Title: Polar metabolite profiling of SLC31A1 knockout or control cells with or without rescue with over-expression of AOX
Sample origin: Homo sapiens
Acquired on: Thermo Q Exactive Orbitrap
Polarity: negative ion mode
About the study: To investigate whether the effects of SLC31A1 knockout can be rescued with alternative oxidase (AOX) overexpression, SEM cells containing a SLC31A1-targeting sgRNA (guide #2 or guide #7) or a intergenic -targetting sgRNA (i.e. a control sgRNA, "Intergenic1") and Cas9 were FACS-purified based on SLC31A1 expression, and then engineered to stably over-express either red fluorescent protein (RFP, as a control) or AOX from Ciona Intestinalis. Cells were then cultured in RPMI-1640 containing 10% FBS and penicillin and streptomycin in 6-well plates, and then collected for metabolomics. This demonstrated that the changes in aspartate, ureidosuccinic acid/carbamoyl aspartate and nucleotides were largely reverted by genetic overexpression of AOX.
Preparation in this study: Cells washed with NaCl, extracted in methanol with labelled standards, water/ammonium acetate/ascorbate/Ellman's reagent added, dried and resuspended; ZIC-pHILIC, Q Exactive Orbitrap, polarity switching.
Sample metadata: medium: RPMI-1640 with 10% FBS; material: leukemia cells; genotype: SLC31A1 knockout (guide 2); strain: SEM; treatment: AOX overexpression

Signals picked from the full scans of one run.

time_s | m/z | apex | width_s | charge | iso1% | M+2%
422 | 477.070 | 8.5e4 | 9 | - | - | -
422 | 431.065 | 8.1e4 | 13 | - | - | -
422 | 161.009 | 9.4e5 | 27 | - | - | -
422 | 231.051 | 6.6e5 | 42 | - | - | -
422 | 217.036 | 6.4e5 | 39 | - | - | -
422 | 150.002 | 3.5e5 | 27 | - | - | -
422 | 125.024 | 2.8e5 | 58 | - | - | -
422 | 143.108 | 2.7e5 | 70 | - | - | -
422 | 315.036 | 2.1e5 | 20 | - | - | -
422 | 115.040 | 1.9e5 | 58 | - | - | -
422 | 183.988 | 1.8e5 | 34 | - | - | -
422 | 144.030 | 1.7e5 | 58 | - | - | -
422 | 231.014 | 1.7e5 | 15 | - | - | -
422 | 111.020 | 1.6e5 | 13 | - | - | -
422 | 290.032 | 1.5e5 | 14 | - | - | -
422 | 433.063 | 1.3e5 | 14 | - | - | -
422 | 503.050 | 1.2e5 | 15 | - | - | -
422 | 465.070 | 1.1e5 | 6 | - | - | -
422 | 375.057 | 1.0e5 | 20 | - | - | -
422 | 377.054 | 1.0e5 | 7 | - | - | -
422 | 625.064 | 9.0e4 | 9 | - | - | -
422 | 142.051 | 8.6e4 | 7 | - | - | -
422 | 518.963 | 7.0e4 | 15 | - | - | -
424 | 382.982 | 1.0e5 | 15 | - | - | -
424 | 285.025 | 7.0e4 | 13 | - | - | -
424 | 130.023 | 6.8e5 | 33 | - | - | -
424 | 275.041 | 6.6e5 | 33 | - | - | -
424 | 215.020 | 4.7e5 | 39 | - | - | -
424 | 157.124 | 3.4e5 | 72 | - | - | -
424 | 365.036 | 3.2e5 | 45 | - | - | -
424 | 397.042 | 2.9e5 | 16 | - | - | -
424 | 182.995 | 2.8e5 | 37 | - | - | -
424 | 199.025 | 2.6e5 | 24 | - | - | -
424 | 143.035 | 2.5e5 | 37 | - | - | -
424 | 234.034 | 2.0e5 | 37 | - | - | -
424 | 197.031 | 2.0e5 | 15 | - | - | -
424 | 146.025 | 1.7e5 | 54 | - | - | -
424 | 118.030 | 1.4e5 | 61 | - | - | -
424 | 225.041 | 1.3e5 | 31 | - | - | -
424 | 219.015 | 1.2e5 | 19 | - | - | -
424 | 378.989 | 1.1e5 | 13 | - | - | -
424 | 198.986 | 1.1e5 | 49 | - | - | -
424 | 495.062 | 1.0e5 | 21 | - | - | -
424 | 125.995 | 1.0e5 | 6 | - | - | -
425 | 241.021 | 4.2e5 | 15 | - | - | -
425 | 394.912 | 9.7e4 | 12 | - | - | -
425 | 308.981 | 1.0e6 | 3 | - | - | -
425 | 230.010 | 9.2e5 | 16 | - | - | -
425 | 120.070 | 7.3e5 | 15 | - | - | -
425 | 275.980 | 6.1e5 | 3 | - | - | -
425 | 303.975 | 5.1e5 | 3 | - | - | -
425 | 273.976 | 5.1e5 | 3 | - | - | -
425 | 261.980 | 3.2e5 | 3 | - | - | -
425 | 227.005 | 2.5e5 | 6 | - | - | -
425 | 232.974 | 1.8e5 | 6 | - | - | -
425 | 73.029 | 1.6e5 | 54 | - | - | -
425 | 343.067 | 1.3e5 | 30 | 1 | 21 | -
425 | 143.072 | 1.2e5 | 48 | - | - | -
425 | 112.999 | 1.2e5 | 33 | - | - | -
425 | 103.040 | 1.1e5 | 15 | - | - | -
425 | 385.089 | 1.0e5 | 21 | - | - | -
425 | 276.073 | 9.0e4 | 42 | - | - | -
425 | 321.985 | 8.3e4 | 4 | - | - | -
425 | 233.067 | 7.7e4 | 4 | - | - | -
425 | 245.078 | 7.1e4 | 27 | - | - | -
427 | 233.047 | 3.8e5 | 27 | - | - | -
427 | 113.024 | 6.0e5 | 16 | - | - | -
427 | 242.028 | 3.4e5 | 30 | 1 | 23 | -
427 | 115.059 | 2.9e5 | 15 | - | - | -
427 | 153.031 | 1.1e5 | 30 | - | - | -
427 | 266.060 | 9.1e4 | 24 | - | - | -
427 | 173.046 | 7.6e4 | 10 | - | - | -
428 | 475.070 | 1.1e5 | 14 | - | - | -
428 | 243.051 | 9.0e5 | 36 | - | - | -
428 | 453.089 | 7.7e5 | 22 | 1 | 17 | -
428 | 351.012 | 7.7e5 | 64 | - | - | -
428 | 189.021 | 5.5e5 | 15 | - | - | -
428 | 172.033 | 5.3e5 | 27 | - | - | -
428 | 460.078 | 5.3e5 | 21 | - | - | -
428 | 304.037 | 5.3e5 | 16 | - | - | -
428 | 151.061 | 5.0e5 | 15 | - | - | -
428 | 469.084 | 2.4e5 | 22 | - | - | -
428 | 271.046 | 2.3e5 | 17 | - | - | -
428 | 214.036 | 2.3e5 | 22 | - | - | -
428 | 137.025 | 2.2e5 | 60 | - | - | -
428 | 381.990 | 1.8e5 | 28 | - | - | -
428 | 127.040 | 1.5e5 | 42 | - | - | -
428 | 228.997 | 1.3e5 | 18 | - | - | -
428 | 201.088 | 1.3e5 | 30 | - | - | -
428 | 242.176 | 1.2e5 | 33 | - | - | -
428 | 485.078 | 1.2e5 | 12 | - | - | -
428 | 202.044 | 1.1e5 | 7 | - | - | -
428 | 131.024 | 1.1e5 | 21 | - | - | -
428 | 563.108 | 1.1e5 | 26 | - | - | -
428 | 232.052 | 1.1e5 | 13 | - | - | -
428 | 286.061 | 1.1e5 | 21 | - | - | -
428 | 405.028 | 1.1e5 | 18 | - | - | -
428 | 573.092 | 1.0e5 | 30 | - | - | -
428 | 153.946 | 9.5e4 | 10 | - | - | -
428 | 423.080 | 9.0e4 | 12 | - | - | -
